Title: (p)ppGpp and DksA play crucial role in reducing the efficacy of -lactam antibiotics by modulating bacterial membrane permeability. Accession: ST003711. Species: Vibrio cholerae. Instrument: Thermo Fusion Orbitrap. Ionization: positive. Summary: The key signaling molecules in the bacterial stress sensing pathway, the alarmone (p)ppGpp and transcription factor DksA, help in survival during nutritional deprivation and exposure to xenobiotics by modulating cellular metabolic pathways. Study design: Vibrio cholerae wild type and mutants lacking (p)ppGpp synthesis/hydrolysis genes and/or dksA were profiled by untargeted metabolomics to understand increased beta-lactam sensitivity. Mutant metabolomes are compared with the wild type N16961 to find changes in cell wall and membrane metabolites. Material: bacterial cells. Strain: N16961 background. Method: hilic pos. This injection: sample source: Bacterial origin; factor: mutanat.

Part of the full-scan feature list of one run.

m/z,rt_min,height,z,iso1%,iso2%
308.9937,5.55,9.0e3,-,-,-
493.1083,5.55,8.8e3,-,-,-
343.1978,5.55,6.1e3,-,-,-
185.0214,5.55,5.5e3,-,-,-
682.6507,5.55,5.2e3,-,-,-
70.0653,5.58,7.4e4,-,-,-
173.0210,5.58,3.6e4,-,-,-
191.9824,5.58,2.7e4,-,-,-
158.1176,5.58,2.7e4,-,-,-
130.0863,5.58,2.6e4,-,-,-
688.1563,5.58,2.5e4,-,-,-
434.3127,5.58,1.8e4,-,-,-
285.0050,5.58,1.6e4,-,-,-
162.1125,5.58,1.4e4,-,-,-
358.9371,5.58,1.2e4,-,-,-
220.1543,5.58,8.4e3,-,-,-
127.0867,5.58,8.2e3,-,-,-
382.9817,5.58,7.7e3,-,-,-
84.0809,5.58,7.1e3,-,-,-
506.8021,5.58,6.4e3,-,-,-
146.1652,5.61,2.8e4,-,-,-
204.1595,5.61,2.4e4,-,-,-
142.0863,5.61,2.0e4,-,-,-
374.9097,5.61,2.0e4,-,-,-
432.8697,5.61,9.3e3,-,-,-
176.0094,5.61,8.5e3,-,-,-
127.0979,5.61,6.4e3,-,-,-
329.1726,5.61,5.7e3,-,-,-
309.2466,5.61,5.3e3,-,-,-
186.1488,5.61,5.3e3,-,-,-
165.0509,5.64,6.9e4,1,8,-
244.1809,5.64,3.0e4,-,-,-
227.2230,5.64,1.6e4,-,-,-
246.0973,5.64,1.5e4,-,-,-
174.1489,5.64,1.2e4,-,-,-
278.9557,5.64,1.2e4,-,-,-
292.8863,5.64,1.1e4,-,-,-
154.0050,5.64,1.0e4,-,-,-
284.0531,5.64,9.9e3,-,-,-
183.0615,5.64,9.1e3,-,-,-
254.9304,5.64,9.1e3,-,-,-
222.9406,5.64,8.9e3,-,-,-
158.0965,5.64,7.2e3,-,-,-
255.1452,5.64,7.1e3,-,-,-
431.2500,5.64,6.7e3,-,-,-
138.9384,5.67,6.1e4,-,-,-
166.1339,5.67,3.0e4,-,-,-
228.1707,5.67,2.3e4,-,-,-
142.0350,5.67,1.9e4,-,-,-
180.9784,5.67,1.7e4,-,-,-
124.0244,5.67,1.4e4,-,-,-
202.9942,5.67,9.7e3,-,-,-
127.0503,5.67,9.4e3,-,-,-
276.2535,5.67,8.5e3,-,-,-
474.2563,5.67,7.6e3,-,-,-
112.9785,5.67,7.5e3,-,-,-
447.2448,5.67,7.0e3,-,-,-
204.9276,5.67,5.8e3,-,-,-
546.5092,5.67,5.4e3,-,-,-
172.9564,5.70,6.8e4,-,-,-
156.9776,5.70,3.3e4,-,-,-
154.9774,5.70,2.8e4,-,-,-
212.9247,5.70,2.6e4,-,-,-
157.9747,5.70,2.5e4,-,-,-
174.9534,5.70,2.3e4,-,-,-
295.1289,5.70,2.0e4,-,-,-
111.9845,5.70,2.0e4,-,-,-
175.9852,5.70,1.8e4,-,-,-
79.9899,5.70,1.6e4,-,-,-
329.9359,5.70,1.6e4,-,-,-
417.2345,5.70,1.5e4,-,-,-
388.6307,5.70,1.4e4,-,-,-
156.9748,5.70,1.4e4,-,-,-
262.9719,5.70,1.3e4,-,-,-
177.0870,5.70,1.2e4,-,-,-
145.0972,5.70,1.1e4,-,-,-
166.0517,5.70,1.1e4,-,-,-
372.6572,5.70,1.1e4,-,-,-
159.9701,5.70,1.1e4,-,-,-
240.7655,5.70,1.1e4,-,-,-
392.9055,5.70,1.0e4,-,-,-
175.1077,5.70,1.0e4,-,-,-
446.5899,5.70,1.0e4,-,-,-
448.5873,5.70,9.8e3,-,-,-
312.9005,5.70,9.7e3,-,-,-
169.9773,5.70,9.7e3,-,-,-
390.6280,5.70,9.6e3,-,-,-
71.0857,5.70,9.6e3,-,-,-
300.9278,5.70,9.3e3,-,-,-
332.8942,5.70,9.1e3,-,-,-
238.7684,5.70,8.8e3,-,-,-
220.9016,5.70,8.7e3,-,-,-
113.9638,5.70,8.7e3,-,-,-
462.5636,5.70,8.2e3,-,-,-
177.9807,5.70,8.1e3,-,-,-
362.7872,5.70,7.8e3,-,-,-
139.1482,5.70,7.1e3,-,-,-
213.9345,5.70,7.0e3,-,-,-
304.7427,5.70,6.4e3,-,-,-
158.9965,5.70,5.4e3,-,-,-
273.1673,5.70,5.2e3,-,-,-
200.0230,5.73,7.8e4,1,7,-
158.0125,5.73,7.3e4,-,-,-
263.0697,5.73,6.3e4,-,-,-
206.0482,5.73,3.6e4,-,-,-
196.9526,5.73,3.4e4,-,-,-
120.9663,5.73,2.5e4,-,-,-
196.0039,5.73,2.3e4,-,-,-
236.9153,5.73,2.0e4,-,-,-
199.0390,5.73,1.3e4,-,-,-
286.8573,5.73,1.2e4,-,-,-
299.0141,5.73,1.1e4,-,-,-
270.8848,5.73,8.9e3,-,-,-
316.6955,5.73,7.6e3,-,-,-
522.5197,5.73,7.3e3,-,-,-
452.6077,5.73,7.3e3,-,-,-
372.9467,5.73,7.1e3,-,-,-
174.9568,5.73,6.3e3,-,-,-
482.5584,5.73,6.1e3,-,-,-
520.5225,5.73,5.6e3,-,-,-
221.1384,5.73,5.3e3,-,-,-
294.9290,5.76,3.3e4,-,-,-
160.9014,5.76,3.3e4,-,-,-
314.9880,5.76,2.9e4,-,-,-
122.9246,5.76,2.6e4,-,-,-
98.9755,5.76,1.9e4,-,-,-
213.2074,5.76,1.5e4,-,-,-
104.9924,5.76,1.2e4,-,-,-
167.0485,5.76,1.1e4,-,-,-
278.9517,5.76,1.0e4,-,-,-
226.8208,5.76,8.3e3,-,-,-
316.9204,5.76,7.9e3,-,-,-
338.7426,5.76,7.7e3,-,-,-
296.9277,5.76,7.3e3,-,-,-
115.0503,5.76,6.7e3,-,-,-
558.4884,5.76,6.4e3,-,-,-
363.7098,5.76,5.8e3,-,-,-
134.0635,5.76,5.7e3,-,-,-
357.2402,5.76,5.7e3,-,-,-
143.9948,5.76,5.3e3,-,-,-
432.6132,5.76,5.2e3,-,-,-
218.9433,5.79,4.9e4,-,-,-
362.1922,5.79,2.2e4,-,-,-
433.2294,5.79,1.6e4,-,-,-
403.2188,5.79,1.5e4,-,-,-
243.1340,5.79,1.5e4,-,-,-
314.6979,5.79,1.4e4,-,-,-
388.9205,5.79,1.3e4,-,-,-
242.7948,5.79,1.2e4,-,-,-
314.2173,5.79,1.2e4,-,-,-
264.1805,5.79,1.1e4,-,-,-
374.6545,5.79,8.9e3,-,-,-
185.1284,5.79,8.6e3,-,-,-
560.4855,5.79,8.5e3,-,-,-
220.9414,5.79,8.0e3,-,-,-
229.1547,5.79,7.7e3,-,-,-
300.7534,5.79,7.2e3,-,-,-
386.6337,5.79,7.0e3,-,-,-
316.7274,5.79,6.9e3,-,-,-
488.5505,5.79,6.8e3,-,-,-
246.8404,5.79,6.8e3,-,-,-
336.7455,5.79,6.7e3,-,-,-
187.1264,5.79,6.4e3,-,-,-
218.0337,5.79,5.5e3,-,-,-
136.1050,5.79,5.4e3,-,-,-
209.1285,5.82,3.4e4,-,-,-
534.2771,5.82,2.0e4,-,-,-
216.2264,5.82,1.8e4,-,-,-
236.1492,5.82,1.6e4,-,-,-
169.1336,5.82,1.3e4,-,-,-
296.0295,5.82,1.2e4,-,-,-
312.7009,5.82,1.1e4,-,-,-
408.8787,5.82,1.0e4,-,-,-
184.0455,5.82,9.8e3,-,-,-
244.7919,5.82,9.2e3,-,-,-
464.5607,5.82,9.0e3,-,-,-
528.3030,5.82,8.1e3,-,-,-
168.8622,5.82,7.7e3,-,-,-
368.8613,5.82,7.4e3,-,-,-
144.9275,5.82,6.6e3,-,-,-
370.6603,5.82,6.5e3,-,-,-
344.8168,5.82,6.0e3,-,-,-
162.8995,5.82,5.5e3,-,-,-
176.8753,5.85,7.7e4,-,-,-
332.1817,5.85,3.2e4,-,-,-
184.1445,5.85,2.1e4,-,-,-
463.2400,5.85,2.1e4,-,-,-
178.8735,5.85,1.6e4,-,-,-
303.1663,5.85,1.1e4,-,-,-
207.0976,5.85,1.1e4,-,-,-
429.2341,5.85,1.0e4,-,-,-
302.7507,5.85,7.5e3,-,-,-
318.7247,5.85,7.0e3,-,-,-
199.2056,5.85,6.8e3,-,-,-
370.1377,5.85,6.1e3,-,-,-
282.2793,5.85,6.0e3,-,-,-
217.1071,5.85,6.0e3,-,-,-
235.9206,5.85,5.8e3,-,-,-
94.9297,5.88,4.6e4,-,-,-
223.1190,5.88,4.6e4,-,-,-
